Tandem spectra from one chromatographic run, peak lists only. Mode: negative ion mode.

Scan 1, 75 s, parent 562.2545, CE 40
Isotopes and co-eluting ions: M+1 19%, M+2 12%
562.2552:18 283.2657:6 203.0866:97 202.0788:100 201.0723:32 152.9958:26 78.9590:22

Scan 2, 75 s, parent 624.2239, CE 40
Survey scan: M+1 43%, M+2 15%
203.0869:90 202.0788:100 201.0715:31 196.8956:8 78.9593:11

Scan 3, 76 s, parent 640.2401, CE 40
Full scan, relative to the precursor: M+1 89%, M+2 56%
581.2186:73 494.1856:7 227.9243:7 203.0870:83 202.0788:100 201.0716:26 197.9138:5 169.9190:5 164.8896:6 155.9030:4 154.9053:5 150.9805:4 116.9284:6 94.9973:10 78.9590:50

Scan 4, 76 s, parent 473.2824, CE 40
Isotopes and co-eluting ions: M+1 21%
473.2838:32 205.1605:7 203.0873:94 202.0788:100 201.0717:31 201.0314:5

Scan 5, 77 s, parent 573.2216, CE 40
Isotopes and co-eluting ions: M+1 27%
573.2210:11 203.0867:87 202.0788:100 201.0721:32 152.9961:6 78.9594:5

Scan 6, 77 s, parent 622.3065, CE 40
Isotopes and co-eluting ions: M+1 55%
622.3018:14 241.0120:5 203.0871:87 202.0788:100 201.0715:31 152.9962:7 78.9592:12

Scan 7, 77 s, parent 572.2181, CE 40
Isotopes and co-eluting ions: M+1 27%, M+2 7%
256.2368:7 255.2333:8 241.0128:5 236.1040:8 203.0868:80 202.0788:100 201.0720:27 169.0737:6 152.9960:23 130.0619:7 112.0525:4 95.0251:7 78.9593:16

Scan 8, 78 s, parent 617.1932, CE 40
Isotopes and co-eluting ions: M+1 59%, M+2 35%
245.8916:6 203.0867:99 202.0788:100 201.0719:29 78.9590:7

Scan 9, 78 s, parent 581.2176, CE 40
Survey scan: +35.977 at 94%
581.2198:12 507.3272:7 282.2540:7 203.1110:6 203.0868:97 202.0788:100 201.0716:34 78.9592:23

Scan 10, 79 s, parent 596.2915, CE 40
596.2915:16 514.2859:5 280.2390:8 279.2334:5 241.0138:4 203.0867:100 202.0788:99 201.0715:38 152.9961:11 78.9590:8

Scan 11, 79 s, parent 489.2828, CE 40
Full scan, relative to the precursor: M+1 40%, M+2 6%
489.2855:17 407.2813:20 203.0870:90 202.0788:100 201.0712:30

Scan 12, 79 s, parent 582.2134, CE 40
582.2189:9 508.3409:55 485.2642:4 283.2647:94 224.0694:5 203.0872:88 202.0788:100 201.0718:28 152.9965:5 78.9590:22 59.0139:22

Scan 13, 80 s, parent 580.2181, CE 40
580.2142:11 506.3245:17 493.1910:6 281.2491:30 203.0870:98 202.0788:100 201.0715:34 152.9957:7 78.9590:25 59.0139:7

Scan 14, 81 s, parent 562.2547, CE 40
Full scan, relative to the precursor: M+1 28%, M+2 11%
562.2527:12 203.0869:88 202.1036:5 202.0788:100 201.0718:27 196.1867:4 152.9961:23 78.9591:16

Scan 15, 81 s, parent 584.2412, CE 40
464.2022:7 319.9242:4 203.0867:94 202.0788:100 201.0715:36 78.9593:5

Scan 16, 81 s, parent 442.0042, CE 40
360.0043:7 317.9892:5 299.9822:9 226.9646:15 203.0870:90 202.0788:100 201.0720:27 168.9583:5 111.0215:4

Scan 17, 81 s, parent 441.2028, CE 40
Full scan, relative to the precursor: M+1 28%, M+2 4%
441.2012:100 384.1306:4 298.9827:2 294.1479:4 278.1170:3 254.1563:11 225.9639:3 203.0868:49 202.0788:48 201.0718:14 96.9601:4

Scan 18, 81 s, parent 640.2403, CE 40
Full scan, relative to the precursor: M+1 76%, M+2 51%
580.2182:42 203.0866:89 202.0788:100 201.0718:34 166.9050:6 164.8890:7 154.9054:7 150.9808:4 116.9289:10 78.9589:26

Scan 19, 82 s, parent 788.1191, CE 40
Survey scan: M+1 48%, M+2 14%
544.0496:15 299.9792:8 205.9642:5 203.0867:83 202.0788:100 201.0713:35 197.9500:5 185.9491:14 111.0202:10

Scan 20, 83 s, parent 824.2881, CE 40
581.2178:42 581.0071:4 580.2232:5 494.1901:5 448.9609:4 316.9235:7 203.0871:83 202.0788:100 201.0721:27 169.9192:5 111.0204:4 78.9591:29

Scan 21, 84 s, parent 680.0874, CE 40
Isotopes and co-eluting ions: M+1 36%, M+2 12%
209.9593:5 203.0870:91 202.0788:100 201.0715:33

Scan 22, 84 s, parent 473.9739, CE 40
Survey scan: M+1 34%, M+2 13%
341.9328:10 226.9642:5 203.0867:96 202.0788:100 201.0716:31 193.9643:6 168.9584:8

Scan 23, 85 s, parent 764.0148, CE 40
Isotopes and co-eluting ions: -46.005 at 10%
510.9483:11 492.9381:23 203.0869:94 202.0788:100 201.0711:31

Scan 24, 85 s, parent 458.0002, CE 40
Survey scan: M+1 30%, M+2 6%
325.9587:7 226.9634:4 203.0867:95 202.0788:100 201.0712:32

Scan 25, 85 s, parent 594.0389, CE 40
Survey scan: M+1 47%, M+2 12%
458.0009:10 325.9604:6 203.0867:95 202.0788:100 201.0713:31

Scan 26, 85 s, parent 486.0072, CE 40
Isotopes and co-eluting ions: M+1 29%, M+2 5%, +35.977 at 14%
367.9797:7 349.9696:74 327.9875:25 284.9809:6 234.9553:9 218.9608:7 203.0870:89 202.0788:100 201.0714:27

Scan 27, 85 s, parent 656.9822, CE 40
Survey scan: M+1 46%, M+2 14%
538.9547:33 520.9410:13 445.9227:7 385.9135:6 327.9884:12 284.9815:9 277.8931:4 234.9560:7 218.9597:4 203.0867:98 202.0788:100 201.0716:33 135.0314:13

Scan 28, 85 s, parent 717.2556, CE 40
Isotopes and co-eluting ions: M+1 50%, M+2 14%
581.2184:34 494.1895:4 203.0871:96 202.0788:100 201.0718:31 135.0322:5 78.9591:23

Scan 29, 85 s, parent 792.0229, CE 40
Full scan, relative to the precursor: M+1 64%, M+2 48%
537.9548:16 519.9466:8 327.9897:6 203.0872:93 202.0788:100 202.0540:4 201.0714:27 135.0316:4

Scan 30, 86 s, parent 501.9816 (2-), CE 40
365.9439:84 327.9887:4 218.9605:5 203.0868:100 202.0788:96 201.0718:34 135.0315:9

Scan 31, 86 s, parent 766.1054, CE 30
203.0870:81 202.0788:100 202.0535:5 201.0717:26 135.0318:4

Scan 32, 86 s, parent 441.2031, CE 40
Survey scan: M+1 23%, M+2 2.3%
441.2017:100 384.1314:3 348.1956:2 333.1714:3 294.1508:4 278.1168:2 254.1558:8 203.0869:52 202.0788:53 201.0718:18 96.9602:2

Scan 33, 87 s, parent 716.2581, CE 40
580.2173:25 537.9535:6 519.9477:5 384.9159:10 203.0868:94 202.0788:100 201.0713:30 135.0322:6 112.0407:4 78.9589:15

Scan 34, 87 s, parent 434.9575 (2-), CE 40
327.9890:7 220.9618:4 209.9588:7 203.0869:100 202.0788:98 201.0714:31 135.0315:13 112.0407:5

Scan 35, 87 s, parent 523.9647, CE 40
437.2680:45 203.0872:18 202.0788:21 201.0715:8 152.9961:100 96.9699:4 78.9592:48

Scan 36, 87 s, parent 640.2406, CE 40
580.2171:21 203.0871:86 202.0788:100 201.0719:35 112.0409:5 78.9590:15

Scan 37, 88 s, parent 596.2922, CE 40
596.2959:9 280.2375:4 279.2342:4 203.0869:84 202.1028:4 202.0788:100 201.0718:33 152.9966:6 78.9592:4

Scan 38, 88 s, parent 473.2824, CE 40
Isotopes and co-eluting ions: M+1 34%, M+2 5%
473.2833:26 205.1599:4 203.1109:5 203.0869:98 202.0788:100 201.0717:30 112.0403:5

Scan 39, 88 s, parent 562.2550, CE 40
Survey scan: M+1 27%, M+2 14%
562.2562:9 203.0871:88 202.0788:100 201.0714:28 152.9957:14 112.0408:6 78.9593:10

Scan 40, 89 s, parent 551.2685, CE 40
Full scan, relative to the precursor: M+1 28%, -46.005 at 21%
551.2708:20 203.0871:100 202.0788:100 201.0718:34

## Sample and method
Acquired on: Thermo Orbitrap Exploris 120
Run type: pooled QC
This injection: material: Colon; chromatography: HILIC; Premier ZHILIC column (2.1 × 100 mm, 1.7 μm)
Project: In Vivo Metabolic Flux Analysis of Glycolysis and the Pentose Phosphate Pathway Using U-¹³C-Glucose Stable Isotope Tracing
